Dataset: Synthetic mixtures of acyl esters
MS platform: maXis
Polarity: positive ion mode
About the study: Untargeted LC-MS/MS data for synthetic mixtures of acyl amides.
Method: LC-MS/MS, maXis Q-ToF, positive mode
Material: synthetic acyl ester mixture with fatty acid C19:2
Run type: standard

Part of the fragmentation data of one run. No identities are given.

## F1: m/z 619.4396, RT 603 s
540.0103 = 8% / 617.4324 = 5% / 617.4747 = 5% / 619.4370 = 100%

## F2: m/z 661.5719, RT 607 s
366.3803 = 4% / 659.5438 = 5% / 661.5715 = 100%

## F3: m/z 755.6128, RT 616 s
253.1069 = 4% / 323.2502 = 4% / 461.3550 = 8% / 487.3703 = 6% / 501.3898 = 8% / 571.4678 = 6% / 752.5269 = 6% / 755.6124 = 100%

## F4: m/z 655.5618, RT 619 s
181.0865 = 3% / 317.2420 = 6% / 361.3064 = 7% / 397.3046 = 3% / 652.5380 = 2% / 653.3884 = 3% / 655.5632 = 100%

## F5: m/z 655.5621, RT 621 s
193.0841 = 2% / 197.0778 = 2% / 209.0808 = 2% / 317.2447 = 8% / 361.3095 = 14% / 362.3130 = 4% / 384.2933 = 4% / 653.3449 = 2% / 655.5620 = 100%

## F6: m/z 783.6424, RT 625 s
489.3879 = 7% / 571.4675 = 7% / 600.4979 = 5% / 781.6355 = 28% / 783.6467 = 100%

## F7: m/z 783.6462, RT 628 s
571.4657 = 20% / 572.4680 = 6% / 573.4766 = 8% / 781.6307 = 5% / 783.6474 = 100%

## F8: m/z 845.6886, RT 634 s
845.6840 = 100%

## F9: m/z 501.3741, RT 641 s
181.0845 = 5% / 235.1291 = 5% / 237.1098 = 5% / 499.3644 = 6% / 501.3756 = 100%

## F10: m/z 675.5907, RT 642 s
327.2252 = 5% / 673.5782 = 5% / 675.5936 = 100%

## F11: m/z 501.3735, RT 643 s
499.3668 = 8% / 501.3761 = 100%

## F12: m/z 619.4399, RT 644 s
310.3103 = 48% / 311.3190 = 11% / 619.4407 = 100%
